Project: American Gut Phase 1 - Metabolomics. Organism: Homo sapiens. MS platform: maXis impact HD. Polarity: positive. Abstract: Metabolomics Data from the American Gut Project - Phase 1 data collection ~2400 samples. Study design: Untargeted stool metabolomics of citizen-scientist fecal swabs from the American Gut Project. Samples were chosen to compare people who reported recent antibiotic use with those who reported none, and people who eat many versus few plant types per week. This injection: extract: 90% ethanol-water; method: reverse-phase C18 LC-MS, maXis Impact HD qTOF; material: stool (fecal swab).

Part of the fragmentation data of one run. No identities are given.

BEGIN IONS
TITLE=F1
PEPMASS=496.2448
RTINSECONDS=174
242.135 3
255.110 3
283.107 4
314.076 4
437.236 52
438.233 7
439.240 5
460.124 3
496.245 100
END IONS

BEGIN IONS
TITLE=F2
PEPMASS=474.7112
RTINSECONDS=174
89.058 31
133.084 37
177.111 14
459.279 100
460.282 17
END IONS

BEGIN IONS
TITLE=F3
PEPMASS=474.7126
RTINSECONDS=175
87.042 6
89.058 50
103.037 9
133.084 49
177.110 31
187.106 19
188.110 5
265.164 6
415.255 4
459.279 100
460.285 14
END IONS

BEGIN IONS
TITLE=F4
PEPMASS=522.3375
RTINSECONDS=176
89.058 45
133.084 47
177.111 20
221.137 6
265.164 4
503.306 100
504.310 23
505.311 5
520.332 97
522.337 5
END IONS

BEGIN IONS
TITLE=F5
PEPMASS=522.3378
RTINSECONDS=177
89.058 44
133.085 42
177.110 21
221.137 8
265.163 5
503.306 100
504.310 23
505.311 5
520.332 95
522.338 5
END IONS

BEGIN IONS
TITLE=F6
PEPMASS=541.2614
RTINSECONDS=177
142.085 1
173.123 1
241.172 1
267.160 1
282.057 1
304.055 1
311.089 1
312.069 1
314.086 1
354.104 1
478.112 1
481.262 2
492.689 1
524.600 1
538.649 1
539.128 1
539.270 12
541.261 100
END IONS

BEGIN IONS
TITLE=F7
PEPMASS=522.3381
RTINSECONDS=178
89.058 40
133.084 46
177.110 22
221.137 6
503.306 100
504.308 22
505.310 5
520.332 96
522.337 6
END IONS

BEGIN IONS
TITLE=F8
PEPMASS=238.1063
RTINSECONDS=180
89.053 7
110.068 6
120.079 100
121.104 6
137.090 7
149.058 6
159.073 7
166.060 6
166.083 41
183.031 6
186.870 7
191.074 9
192.100 99
192.131 8
193.100 8
204.963 7
219.084 8
238.105 6
END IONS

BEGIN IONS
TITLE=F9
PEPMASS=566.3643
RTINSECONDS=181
89.058 34
133.084 36
177.111 12
547.332 62
548.335 15
549.339 4
564.359 100
566.363 6
END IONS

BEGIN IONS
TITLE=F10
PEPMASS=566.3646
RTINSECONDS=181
89.059 21
133.084 25
177.111 11
221.137 4
547.332 64
548.336 16
564.359 100
566.365 6
END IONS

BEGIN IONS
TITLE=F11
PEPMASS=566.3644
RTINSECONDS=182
89.058 26
133.085 30
177.111 15
547.333 65
548.337 15
564.359 100
566.362 5
END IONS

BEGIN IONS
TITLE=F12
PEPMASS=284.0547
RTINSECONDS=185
116.073 7
133.083 8
136.074 47
143.971 7
145.088 9
152.060 9
155.092 10
156.012 15
159.020 8
196.107 15
204.060 14
205.070 88
205.101 15
225.027 8
264.149 9
269.199 7
274.171 8
284.056 100
END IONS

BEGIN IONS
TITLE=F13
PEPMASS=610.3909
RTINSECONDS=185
89.058 18
133.084 21
177.111 8
591.358 46
592.362 11
608.385 100
610.390 6
END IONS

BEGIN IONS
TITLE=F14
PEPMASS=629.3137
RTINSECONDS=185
124.016 2
128.070 1
136.073 1
154.933 1
169.017 1
189.039 1
241.017 1
260.091 1
281.221 1
286.006 1
303.165 1
377.969 1
425.074 1
438.181 1
451.140 1
565.313 1
627.329 2
629.314 100
END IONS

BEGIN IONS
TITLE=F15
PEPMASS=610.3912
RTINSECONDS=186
89.059 19
133.084 19
177.111 9
591.359 46
592.362 12
608.385 100
610.391 7
END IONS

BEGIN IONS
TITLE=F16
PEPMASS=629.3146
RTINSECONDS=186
222.011 1
244.032 1
251.088 2
301.181 2
315.156 3
325.102 1
429.946 2
452.206 1
463.053 1
501.478 1
518.018 2
525.295 2
536.537 2
569.320 7
626.261 2
627.236 5
627.319 34
629.314 100
END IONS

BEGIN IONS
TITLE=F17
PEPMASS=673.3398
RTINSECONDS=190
246.140 2
256.093 2
268.085 2
319.100 2
348.162 2
373.237 2
386.134 2
469.770 2
509.117 2
516.276 2
520.921 3
611.289 2
613.336 4
623.856 2
660.863 2
670.435 2
671.345 27
673.339 100
END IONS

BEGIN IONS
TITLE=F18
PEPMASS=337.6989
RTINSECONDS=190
89.059 100
133.084 21
144.076 34
145.019 17
166.087 55
188.100 35
189.040 14
207.054 22
210.115 19
233.069 26
240.111 17
251.078 17
277.093 20
279.089 14
315.157 20
315.657 19
316.158 11
329.184 15
END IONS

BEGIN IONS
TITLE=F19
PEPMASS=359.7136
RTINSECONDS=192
89.059 100
133.084 42
144.075 34
163.026 10
166.090 46
177.111 30
188.100 22
197.109 10
210.115 30
254.139 14
261.100 19
277.094 10
293.146 11
318.159 23
337.172 26
340.711 9
351.202 27
351.696 13
END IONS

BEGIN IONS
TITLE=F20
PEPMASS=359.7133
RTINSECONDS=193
89.058 100
90.061 13
133.084 78
144.076 45
145.015 13
166.090 81
177.110 19
188.103 33
210.116 41
232.128 14
233.071 15
254.146 17
261.102 30
277.098 15
318.160 32
337.172 34
351.200 53
351.701 21
END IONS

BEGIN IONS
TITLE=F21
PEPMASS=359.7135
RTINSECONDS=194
89.058 100
133.084 54
144.076 78
166.088 50
177.116 14
188.101 46
207.055 6
210.115 22
221.136 7
232.128 21
254.143 21
261.105 23
277.095 14
318.159 23
337.168 14
337.666 7
351.198 41
351.700 21
END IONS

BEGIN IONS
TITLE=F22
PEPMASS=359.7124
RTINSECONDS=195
88.047 17
89.058 100
133.085 75
144.077 45
151.070 13
166.090 71
174.071 12
175.095 13
177.111 53
188.103 86
221.071 18
221.143 13
232.131 17
254.142 27
261.102 57
318.158 48
351.195 55
351.709 12
END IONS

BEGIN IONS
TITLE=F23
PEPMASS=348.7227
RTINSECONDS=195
80.054 15
87.046 25
89.059 100
133.084 71
134.094 11
136.074 11
144.072 14
155.096 40
157.125 10
177.109 71
188.104 16
199.122 28
205.097 19
205.132 9
221.141 29
265.166 14
302.132 10
340.710 16
END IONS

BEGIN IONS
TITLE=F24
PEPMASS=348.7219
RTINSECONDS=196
89.058 67
102.066 24
124.080 19
132.996 15
133.084 100
155.098 27
163.085 14
166.089 10
168.091 12
177.109 31
184.133 10
188.068 13
205.093 28
221.136 17
256.113 15
275.146 10
329.186 12
340.201 12
END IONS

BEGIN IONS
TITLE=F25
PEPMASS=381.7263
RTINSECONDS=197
89.059 100
133.085 88
144.075 58
155.098 6
166.089 47
177.110 27
188.102 57
210.115 24
221.137 18
232.128 25
254.140 16
276.159 9
277.092 7
351.200 8
359.184 10
362.725 10
373.214 66
373.715 24
END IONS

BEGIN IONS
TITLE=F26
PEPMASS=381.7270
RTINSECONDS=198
89.058 100
133.084 66
144.076 35
155.096 9
166.090 71
177.110 30
188.101 61
210.117 32
221.136 8
232.129 20
254.142 21
276.156 14
362.217 13
362.725 18
370.739 7
373.213 58
373.711 14
374.220 8
END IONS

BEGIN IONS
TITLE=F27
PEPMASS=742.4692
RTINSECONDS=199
89.058 23
133.083 19
134.090 6
177.110 13
723.436 22
724.443 9
740.466 100
742.475 6
END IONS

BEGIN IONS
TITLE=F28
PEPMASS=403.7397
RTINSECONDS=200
89.058 100
133.084 88
144.075 35
166.088 64
177.110 39
188.102 44
199.127 8
210.115 32
217.105 7
221.133 11
232.129 21
254.141 16
276.156 12
381.194 8
384.237 14
384.739 9
395.225 51
395.730 24
END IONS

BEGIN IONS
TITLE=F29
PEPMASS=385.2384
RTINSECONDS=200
80.054 10
87.041 7
89.058 88
90.061 4
102.067 18
124.078 25
133.084 100
134.090 5
146.093 10
155.098 35
164.101 7
177.110 58
178.113 4
199.125 11
221.138 11
END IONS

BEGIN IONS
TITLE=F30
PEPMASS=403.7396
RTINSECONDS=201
89.058 100
133.085 89
144.076 44
155.097 14
166.089 64
177.110 54
188.101 68
199.126 19
210.116 23
221.136 13
232.129 36
243.156 8
254.142 22
381.195 9
384.237 23
384.744 14
395.225 69
395.725 29
END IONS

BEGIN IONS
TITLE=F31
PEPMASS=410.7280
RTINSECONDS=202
89.058 100
103.037 68
104.038 21
133.085 23
135.099 20
151.067 44
188.096 30
210.120 27
225.068 31
240.128 21
284.090 24
302.129 20
328.117 22
354.179 19
383.717 18
402.218 27
408.221 27
409.156 47
END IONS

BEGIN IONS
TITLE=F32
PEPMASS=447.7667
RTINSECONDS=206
89.059 93
133.085 100
144.076 52
166.089 45
177.112 51
188.103 60
199.129 11
210.117 33
221.135 18
232.130 26
254.142 39
298.169 10
321.124 11
428.258 17
437.278 12
439.256 96
439.756 30
440.255 13
END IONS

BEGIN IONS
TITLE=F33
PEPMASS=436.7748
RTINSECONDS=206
89.058 100
90.061 8
124.080 10
133.084 88
144.076 10
146.094 7
155.096 10
166.090 19
177.111 52
188.103 24
199.124 19
210.116 10
221.138 23
232.125 7
243.149 17
265.164 15
428.266 12
435.217 10
END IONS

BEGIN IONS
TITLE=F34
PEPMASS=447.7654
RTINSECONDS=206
89.059 100
90.062 9
133.085 81
144.077 15
166.088 57
177.111 44
188.104 25
210.115 40
221.137 24
232.131 19
254.141 20
265.163 11
276.157 13
417.239 11
428.266 12
439.253 70
439.756 30
440.258 16
END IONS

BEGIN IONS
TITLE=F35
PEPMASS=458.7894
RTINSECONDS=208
80.053 7
89.059 100
102.067 12
124.082 5
133.086 85
144.078 21
155.096 8
166.090 14
177.110 44
188.103 12
199.125 17
210.117 7
221.138 29
243.154 12
254.139 6
265.163 11
450.279 8
457.235 33
END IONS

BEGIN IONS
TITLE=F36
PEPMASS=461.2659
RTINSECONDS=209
89.058 100
102.067 10
124.079 11
131.069 10
133.084 84
134.089 11
144.076 22
155.097 9
166.089 35
177.111 44
188.103 29
199.125 15
210.115 13
221.135 25
232.128 13
254.140 9
265.164 7
450.277 8
END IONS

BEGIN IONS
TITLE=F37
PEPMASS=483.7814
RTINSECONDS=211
89.059 100
124.081 17
133.084 90
134.088 10
144.075 29
146.092 8
155.098 21
166.089 36
177.110 52
188.099 23
199.124 11
210.117 22
221.137 20
232.128 16
254.141 14
472.798 8
481.260 14
482.268 8
END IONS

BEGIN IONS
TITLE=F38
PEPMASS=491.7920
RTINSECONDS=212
89.058 91
102.066 16
133.085 100
144.077 22
166.088 20
177.108 26
188.102 32
193.050 62
210.116 42
221.137 24
232.129 34
254.143 28
276.157 27
472.291 28
475.208 15
480.795 28
483.279 64
483.784 24
END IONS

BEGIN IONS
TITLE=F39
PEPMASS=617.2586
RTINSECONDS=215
212.914 35
243.943 40
245.935 43
255.111 76
267.939 35
269.937 44
274.932 43
299.138 84
301.119 52
329.961 31
331.953 35
413.977 33
415.967 35
455.989 34
476.000 35
540.005 71
558.016 49
617.264 100
END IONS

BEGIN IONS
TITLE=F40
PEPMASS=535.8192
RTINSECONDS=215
89.058 100
133.084 90
144.074 27
166.086 20
177.110 58
188.102 44
193.047 48
210.113 41
221.138 16
232.127 19
254.146 20
519.242 22
524.829 27
525.328 19
527.307 71
527.807 45
528.305 24
535.815 77
END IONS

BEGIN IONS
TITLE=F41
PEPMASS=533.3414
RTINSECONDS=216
89.058 64
133.085 100
166.089 13
177.109 31
188.101 13
193.048 43
221.138 19
232.129 20
254.144 10
298.167 13
516.817 11
519.241 20
524.827 36
525.329 33
527.307 73
527.811 20
531.290 13
533.342 17
END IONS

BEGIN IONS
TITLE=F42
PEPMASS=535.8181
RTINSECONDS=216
89.058 99
133.085 100
144.078 21
149.021 25
166.088 34
177.112 51
188.103 20
193.049 98
221.136 21
276.153 24
320.179 17
519.243 42
524.828 21
525.329 18
527.305 69
527.810 43
528.308 17
535.820 64
END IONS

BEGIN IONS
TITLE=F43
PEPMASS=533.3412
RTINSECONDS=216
89.058 100
133.084 93
144.075 26
149.022 18
166.088 16
177.111 70
188.103 20
193.048 96
210.117 25
221.133 21
232.130 22
516.307 19
519.246 36
524.830 27
525.325 23
527.308 57
527.806 32
533.342 30
END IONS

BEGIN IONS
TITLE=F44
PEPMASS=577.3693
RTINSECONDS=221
89.058 96
103.037 18
117.088 12
133.084 95
149.020 20
155.099 13
166.090 14
177.110 68
188.104 18
193.049 100
221.138 27
265.161 15
563.272 32
568.854 48
571.337 39
571.841 18
575.322 13
577.368 15
END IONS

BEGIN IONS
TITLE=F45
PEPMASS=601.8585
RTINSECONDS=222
89.059 69
133.084 65
166.087 17
177.110 46
199.125 16
254.145 16
255.113 14
486.264 13
504.272 14
590.871 43
591.367 18
593.344 53
593.844 22
599.247 18
599.381 24
599.879 22
600.252 28
601.858 100
END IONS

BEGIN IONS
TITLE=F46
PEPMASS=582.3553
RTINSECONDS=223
80.053 8
89.059 87
102.065 14
124.081 10
131.068 20
133.084 100
155.097 12
177.111 67
178.116 7
193.050 10
199.125 29
221.136 35
243.148 15
265.159 7
464.287 11
482.297 9
575.845 11
580.299 9
END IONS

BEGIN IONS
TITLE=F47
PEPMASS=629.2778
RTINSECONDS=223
626.266 4
626.352 100
626.850 70
627.351 27
629.278 55
END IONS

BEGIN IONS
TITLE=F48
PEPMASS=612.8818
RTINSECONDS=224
87.042 31
89.058 100
131.075 10
133.086 85
144.076 21
166.090 12
177.110 49
188.104 19
210.116 10
221.136 28
230.151 10
254.141 10
265.159 14
298.169 9
609.352 10
609.859 23
611.328 37
612.879 11
END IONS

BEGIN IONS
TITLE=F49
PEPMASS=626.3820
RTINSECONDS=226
80.054 14
89.058 65
124.079 10
133.085 84
134.088 11
155.099 12
175.094 12
177.109 66
199.124 27
221.136 38
243.149 19
265.163 29
276.154 9
623.031 100
623.873 27
624.035 36
624.373 21
624.880 9
END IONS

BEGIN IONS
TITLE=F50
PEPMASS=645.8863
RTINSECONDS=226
89.057 38
133.085 52
166.087 13
177.109 34
188.103 8
199.124 9
221.137 15
243.151 10
265.162 10
634.893 23
635.395 17
635.915 10
637.373 30
637.878 20
638.376 9
643.413 28
643.909 21
645.885 100
END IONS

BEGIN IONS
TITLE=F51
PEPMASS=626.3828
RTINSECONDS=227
80.052 11
89.058 22
133.084 28
155.100 7
177.109 35
199.125 9
221.135 21
243.148 10
265.162 8
287.949 8
331.952 7
475.999 8
477.991 6
526.252 9
622.030 7
623.032 100
623.872 9
624.035 39
END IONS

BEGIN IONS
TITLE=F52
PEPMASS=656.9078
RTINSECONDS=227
89.058 99
90.058 9
117.095 10
131.071 9
133.085 100
166.091 23
177.111 50
188.102 29
199.127 8
210.117 14
221.138 48
298.171 10
309.194 14
502.226 8
520.249 11
653.877 11
655.358 52
656.910 45
END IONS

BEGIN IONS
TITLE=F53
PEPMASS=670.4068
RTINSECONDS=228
89.058 69
131.070 19
133.085 100
155.099 20
166.089 13
175.098 9
177.111 87
199.124 23
221.137 30
243.150 24
265.163 20
309.194 14
651.334 10
659.383 10
659.894 13
667.898 80
668.400 52
668.902 19
END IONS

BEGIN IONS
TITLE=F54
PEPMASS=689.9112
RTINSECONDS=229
89.060 27
117.087 7
133.084 37
149.021 8
177.109 16
221.139 16
232.133 6
265.161 6
317.698 7
670.412 6
678.924 12
679.433 11
681.403 26
681.900 12
687.273 7
687.432 42
687.940 17
689.917 100
END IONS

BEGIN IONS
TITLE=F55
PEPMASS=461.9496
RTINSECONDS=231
80.055 6
88.046 5
89.058 100
90.065 7
102.066 40
120.076 5
121.100 5
124.080 24
126.023 7
133.085 79
134.089 6
146.095 11
155.096 17
168.105 8
177.113 16
199.124 6
221.137 14
265.166 6
END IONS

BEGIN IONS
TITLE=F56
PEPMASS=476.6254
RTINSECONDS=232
80.053 24
87.041 6
89.059 70
90.061 7
102.067 22
124.080 33
131.070 6
133.084 100
134.089 9
144.076 7
146.095 14
155.098 40
166.088 9
175.092 9
177.111 51
178.112 6
199.123 9
221.141 11
END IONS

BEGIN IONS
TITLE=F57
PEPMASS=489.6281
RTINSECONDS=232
80.054 14
87.042 10
89.058 100
102.066 27
124.078 11
133.085 90
134.088 10
144.079 9
146.092 26
166.089 43
175.096 13
177.112 71
188.103 28
210.115 20
221.137 15
243.158 12
257.813 8
265.170 8
END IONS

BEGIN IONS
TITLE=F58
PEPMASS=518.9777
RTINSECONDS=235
89.057 34
102.066 12
124.081 12
126.020 23
133.085 50
146.093 15
155.100 14
166.088 13
177.110 25
199.125 12
210.114 12
221.137 18
337.252 29
462.267 100
463.270 32
464.266 16
480.274 29
498.286 23
END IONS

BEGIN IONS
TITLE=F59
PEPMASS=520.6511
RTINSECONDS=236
80.052 7
87.042 12
89.059 69
102.066 14
124.080 20
133.084 100
146.093 18
155.097 32
166.090 12
177.110 71
188.100 12
199.126 16
210.113 12
221.138 27
338.254 8
463.274 15
464.266 16
483.282 6
END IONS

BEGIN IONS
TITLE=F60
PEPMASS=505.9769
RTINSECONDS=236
80.054 8
89.058 75
102.066 20
124.080 33
133.084 100
145.097 8
146.092 13
155.099 46
177.109 50
188.105 18
199.123 26
221.140 20
235.798 7
283.105 11
323.201 13
415.253 7
503.944 9
504.244 7
END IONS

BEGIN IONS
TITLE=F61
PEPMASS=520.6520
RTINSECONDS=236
89.058 64
102.067 25
124.080 21
133.085 100
134.089 13
144.077 10
146.094 21
155.097 35
166.087 10
177.109 49
188.101 11
199.123 17
221.136 23
232.130 15
265.164 12
463.272 19
464.266 22
482.279 10
END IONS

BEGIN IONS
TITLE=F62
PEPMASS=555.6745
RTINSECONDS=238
89.058 75
102.065 13
124.079 29
133.083 100
144.075 26
146.092 18
155.098 19
166.090 26
177.110 42
188.103 19
210.117 15
221.138 30
232.131 19
265.160 12
454.290 15
500.216 29
518.229 20
536.231 22
END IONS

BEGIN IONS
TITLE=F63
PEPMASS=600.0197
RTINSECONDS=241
87.041 15
89.060 89
124.080 21
133.085 77
144.072 29
155.101 19
166.087 27
177.112 100
178.116 25
188.104 15
210.117 26
213.098 15
221.142 19
276.152 18
353.218 22
423.210 39
424.211 20
598.352 23
END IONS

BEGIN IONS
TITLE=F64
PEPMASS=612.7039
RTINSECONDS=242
89.059 26
102.065 37
117.088 15
124.077 20
133.086 100
155.097 23
177.114 48
178.113 14
188.100 14
199.130 25
210.110 26
221.134 35
265.165 17
299.136 23
301.846 16
568.224 12
606.378 16
607.032 16
END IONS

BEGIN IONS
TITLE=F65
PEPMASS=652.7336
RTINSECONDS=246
80.053 16
87.043 34
89.058 100
113.065 17
133.083 68
144.077 14
155.096 27
177.112 28
199.127 31
210.123 16
221.138 55
229.097 22
232.131 16
243.148 23
299.140 17
320.193 14
615.151 15
650.286 14
END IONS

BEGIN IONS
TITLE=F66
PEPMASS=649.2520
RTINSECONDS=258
89.057 16
117.092 14
133.084 11
146.093 13
164.094 14
188.073 13
206.092 14
268.095 13
274.104 14
299.132 16
307.207 12
315.131 26
317.120 18
335.128 13
631.237 30
633.245 18
647.399 12
649.248 100
END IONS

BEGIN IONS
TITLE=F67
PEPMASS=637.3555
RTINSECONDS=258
89.057 8
124.081 9
172.071 8
177.115 11
178.094 9
187.038 8
265.171 9
303.159 9
362.133 8
369.139 11
461.328 100
462.329 26
490.749 9
569.266 8
597.338 8
618.245 9
635.363 13
637.362 82
END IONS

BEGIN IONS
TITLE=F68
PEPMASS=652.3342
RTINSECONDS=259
126.053 16
133.082 19
136.059 100
210.116 21
221.135 21
249.163 27
264.184 28
268.104 52
299.143 39
302.133 16
307.202 88
308.202 22
325.213 16
512.271 20
631.237 26
649.257 37
650.237 34
652.334 62
END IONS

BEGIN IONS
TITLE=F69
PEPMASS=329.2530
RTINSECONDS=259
89.055 8
158.096 8
175.118 9
197.110 8
211.094 8
212.128 12
227.108 8
230.149 7
231.146 7
243.831 10
257.158 10
258.157 7
270.208 25
299.139 25
300.142 8
322.150 8
327.249 12
329.257 100
END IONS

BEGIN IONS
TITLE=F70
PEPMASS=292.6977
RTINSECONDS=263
81.067 5
85.028 44
93.112 7
101.110 6
136.120 5
161.066 6
198.795 7
215.129 8
227.177 100
253.137 5
257.159 5
263.248 26
264.256 11
271.159 9
289.932 5
291.127 5
291.192 9
292.694 17
END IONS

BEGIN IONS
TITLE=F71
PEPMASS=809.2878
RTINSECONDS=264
205.096 5
239.124 5
240.125 4
241.131 7
245.116 4
283.110 7
299.139 26
301.155 4
317.118 5
325.116 5
369.140 6
457.164 7
475.179 21
476.172 14
560.761 4
587.183 5
806.016 5
809.287 100
END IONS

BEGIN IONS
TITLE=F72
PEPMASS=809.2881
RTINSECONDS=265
89.060 6
133.085 5
177.101 5
205.098 14
215.109 5
241.132 14
243.155 9
253.142 6
283.108 5
299.136 21
369.149 6
430.173 5
457.149 7
458.163 6
475.171 29
476.166 7
477.175 8
809.287 100
END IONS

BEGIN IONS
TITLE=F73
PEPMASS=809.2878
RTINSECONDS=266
188.096 7
209.121 6
240.124 7
241.135 16
242.139 10
255.106 10
271.102 8
283.104 9
299.138 25
317.109 7
410.141 7
457.164 12
459.143 7
475.168 34
476.172 11
587.188 9
604.172 7
809.293 100
END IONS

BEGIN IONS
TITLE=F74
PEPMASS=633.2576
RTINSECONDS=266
89.060 15
133.086 8
161.131 7
177.115 8
199.128 8
221.141 10
239.117 15
255.109 9
299.097 11
299.135 100
300.140 16
315.132 9
382.323 8
383.336 7
427.147 14
430.167 11
598.231 8
633.259 33
END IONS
